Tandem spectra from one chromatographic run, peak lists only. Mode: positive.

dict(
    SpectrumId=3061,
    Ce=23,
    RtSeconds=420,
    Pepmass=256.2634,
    mz=[256.2631],
    intensity=[100]
)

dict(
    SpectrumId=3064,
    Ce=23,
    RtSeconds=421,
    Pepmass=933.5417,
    mz=[286.9902, 305.0006, 627.2894, 649.2729, 933.5422],
    intensity=[20, 1, 1, 1, 100]
)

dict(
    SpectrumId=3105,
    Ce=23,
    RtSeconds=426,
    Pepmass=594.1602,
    mz=[63.0729, 104.1069, 122.1269, 172.0831, 204.9155, 228.9604, 228.9724, 264.2679, 283.2374, 338.2462],
    intensity=[47, 100, 50, 44, 50, 77, 62, 100, 49, 54]
)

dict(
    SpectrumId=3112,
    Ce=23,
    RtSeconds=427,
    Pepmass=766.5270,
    mz=[86.0965, 146.9815, 167.9795, 184.0733, 202.0660, 379.0834, 415.2225, 463.2209, 561.4858, 583.4691, 623.5016, 624.5063, 625.5111, 707.3876, 707.4598],
    intensity=[2, 4, 2, 20, 1, 1, 2, 1, 3, 15, 7, 11, 100, 2, 18]
)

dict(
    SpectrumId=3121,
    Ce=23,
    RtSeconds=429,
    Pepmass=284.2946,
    mz=[284.2945],
    intensity=[100]
)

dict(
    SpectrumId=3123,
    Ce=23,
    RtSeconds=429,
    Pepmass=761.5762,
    mz=[164.0081, 184.0732, 185.0769, 186.0776, 187.0811, 577.5165, 621.4844, 719.4614, 761.5788],
    intensity=[3, 100, 32, 20, 2, 2, 7, 6, 32]
)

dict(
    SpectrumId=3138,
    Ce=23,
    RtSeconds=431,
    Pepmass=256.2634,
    mz=[256.2631],
    intensity=[100]
)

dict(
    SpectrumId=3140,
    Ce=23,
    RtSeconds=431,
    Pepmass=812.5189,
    mz=[120.9660, 164.0082, 184.0732, 207.9980, 341.3047, 605.5493, 627.5325, 649.5176, 671.4999, 672.5031, 689.5108, 695.4608, 725.5074, 744.5424, 754.5346, 755.5377, 769.4764, 812.5285],
    intensity=[3, 9, 4, 100, 2, 24, 21, 3, 28, 1, 2, 3, 9, 1, 13, 1, 25, 54]
)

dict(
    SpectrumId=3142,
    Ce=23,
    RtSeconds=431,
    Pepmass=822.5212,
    mz=[86.0965, 146.9818, 184.0732, 185.0766, 571.4692, 637.5170, 695.4603, 754.5341, 755.5383, 763.4597, 822.5304],
    intensity=[2, 2, 5, 1, 8, 1, 27, 100, 4, 2, 7]
)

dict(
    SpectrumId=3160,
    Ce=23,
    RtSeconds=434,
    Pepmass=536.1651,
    mz=[64.0404, 64.9208, 86.0759, 90.9572, 99.0512, 103.8810, 149.0446, 167.0557, 221.0849, 223.0640, 239.0952, 277.8715, 281.0508, 297.0824, 299.0616, 300.0637, 341.0176, 344.9775, 359.0282, 415.0364, 416.0393, 503.1073, 503.1523, 519.1382, 519.8387],
    intensity=[2, 2, 2, 2, 2, 2, 15, 7, 6, 7, 5, 2, 40, 3, 100, 3, 7, 5, 12, 50, 3, 40, 3, 7, 2]
)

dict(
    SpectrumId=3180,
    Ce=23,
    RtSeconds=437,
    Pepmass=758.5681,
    mz=[184.0733, 758.5684],
    intensity=[100, 23]
)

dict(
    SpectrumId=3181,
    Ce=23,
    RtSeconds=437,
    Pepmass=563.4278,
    mz=[397.3313, 563.4270],
    intensity=[1, 100]
)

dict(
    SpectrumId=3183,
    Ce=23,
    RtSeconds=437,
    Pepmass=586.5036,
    mz=[89.0598, 101.1091, 133.0859, 170.1739, 177.1128, 348.2930, 397.3314, 408.4084, 425.3624, 522.5263, 569.4272, 586.4957],
    intensity=[78, 31, 75, 39, 39, 41, 100, 33, 94, 84, 52, 78]
)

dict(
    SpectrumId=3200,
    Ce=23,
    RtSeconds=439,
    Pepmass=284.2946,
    mz=[284.2943],
    intensity=[100]
)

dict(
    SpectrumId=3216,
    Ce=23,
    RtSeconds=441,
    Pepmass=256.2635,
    mz=[256.2632],
    intensity=[100]
)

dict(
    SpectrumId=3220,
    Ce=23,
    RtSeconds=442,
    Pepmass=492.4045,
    mz=[103.8960, 116.9985, 135.0803, 209.1178, 216.1023, 252.2688, 253.2721, 254.2747, 364.2043, 371.2420, 463.3214],
    intensity=[23, 22, 36, 33, 23, 58, 100, 26, 26, 22, 24]
)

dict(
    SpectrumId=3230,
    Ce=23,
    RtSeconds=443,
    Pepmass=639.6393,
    mz=[72.9261, 111.0518, 119.1253, 121.8728, 228.9688, 440.8941, 459.9899, 489.2079],
    intensity=[77, 75, 75, 82, 100, 69, 70, 69]
)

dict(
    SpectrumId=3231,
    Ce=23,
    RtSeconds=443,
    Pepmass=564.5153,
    mz=[104.0514, 256.2635, 264.2684, 265.2719, 308.2756, 326.2860, 502.4977, 503.4990, 546.5053, 564.5158],
    intensity=[1, 2, 100, 6, 2, 13, 8, 1, 3, 33]
)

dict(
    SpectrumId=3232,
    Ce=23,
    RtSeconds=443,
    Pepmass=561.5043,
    mz=[560.5010, 561.5034],
    intensity=[2, 100]
)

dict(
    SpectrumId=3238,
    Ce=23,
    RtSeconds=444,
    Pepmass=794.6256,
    mz=[86.0965, 146.9819, 184.0733, 185.0771, 589.5201, 611.5006, 653.5413, 735.4930, 794.6293],
    intensity=[3, 4, 100, 2, 2, 12, 2, 22, 18]
)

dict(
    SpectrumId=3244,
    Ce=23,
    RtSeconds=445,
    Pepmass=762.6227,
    mz=[100.1121, 179.9825, 184.0734, 185.0771, 186.0778, 343.1947, 498.3789, 500.3944, 577.5190, 719.4381, 762.6212],
    intensity=[1, 1, 17, 4, 1, 1, 4, 1, 2, 2, 100]
)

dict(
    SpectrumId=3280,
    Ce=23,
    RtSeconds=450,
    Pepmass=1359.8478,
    mz=[1359.8485],
    intensity=[100]
)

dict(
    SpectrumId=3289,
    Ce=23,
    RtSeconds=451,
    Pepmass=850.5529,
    mz=[146.9819, 207.9979, 577.5178, 599.5001, 723.4922, 782.5655, 783.5690, 804.4822],
    intensity=[2, 2, 1, 7, 27, 100, 3, 2]
)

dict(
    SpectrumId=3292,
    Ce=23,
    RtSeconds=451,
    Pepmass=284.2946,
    mz=[284.2945],
    intensity=[100]
)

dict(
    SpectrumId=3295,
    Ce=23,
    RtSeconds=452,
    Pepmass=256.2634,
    mz=[256.2631],
    intensity=[100]
)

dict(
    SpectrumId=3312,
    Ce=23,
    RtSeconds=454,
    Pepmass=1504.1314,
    mz=[184.0735, 723.4941, 724.4963, 760.5849, 761.5900, 766.5363, 782.5656, 783.5720, 784.5720, 790.5313, 1504.1467],
    intensity=[100, 2, 1, 97, 9, 3, 5, 3, 1, 1, 1]
)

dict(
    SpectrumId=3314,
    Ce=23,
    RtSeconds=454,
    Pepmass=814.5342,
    mz=[86.0965, 120.9660, 145.9980, 146.9819, 164.0083, 184.0733, 185.0765, 186.0775, 187.0807, 207.9980, 209.0021, 210.0031, 228.9662, 341.3055, 443.2536, 478.3332, 487.2224, 504.3459, 607.5570, 629.5488, 630.5555, 631.5063, 651.5339, 673.5154, 674.5182, 691.5244, 697.4772, 723.4902, 724.4932, 755.4973, 756.5504, 771.4919, 772.4952, 782.5636, 783.5679, 814.5303],
    intensity=[2, 3, 1, 1, 20, 21, 4, 4, 1, 7, 1, 1, 1, 2, 2, 1, 1, 2, 2, 41, 1, 2, 7, 69, 3, 3, 1, 1, 1, 13, 3, 58, 2, 2, 2, 100]
)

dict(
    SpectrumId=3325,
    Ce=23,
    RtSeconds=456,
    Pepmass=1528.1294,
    mz=[184.0731, 185.0765, 599.5012, 723.4922, 724.4950, 760.5834, 761.5872, 766.5335, 782.5656, 783.5692, 784.5753, 790.5336, 791.5367, 808.5802, 812.5139, 813.5198],
    intensity=[100, 1, 1, 3, 4, 95, 9, 1, 11, 14, 5, 5, 1, 2, 2, 1]
)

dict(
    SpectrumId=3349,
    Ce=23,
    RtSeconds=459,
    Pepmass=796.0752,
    mz=[86.0964, 146.9817, 184.0733, 185.0770, 186.0780, 612.5007, 613.5164, 653.5482, 654.5526, 655.5556, 736.4944, 737.5084],
    intensity=[2, 1, 100, 12, 2, 1, 3, 3, 45, 11, 2, 6]
)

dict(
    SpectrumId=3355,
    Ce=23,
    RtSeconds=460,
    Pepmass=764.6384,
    mz=[102.1276, 184.0733, 185.0769, 186.0775, 387.2884, 482.3842, 500.3942, 764.6380],
    intensity=[1, 4, 1, 1, 1, 1, 5, 100]
)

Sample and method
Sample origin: Homo sapiens
Instrument: Thermo Orbitrap Exploris 240
This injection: strain: HFF-hTERT fibroblasts; time: 72 hours post infection; treatment: mock infection; material: cultured fibroblast cells; sample source: Primary human fibroblast cells (HFF)
Title: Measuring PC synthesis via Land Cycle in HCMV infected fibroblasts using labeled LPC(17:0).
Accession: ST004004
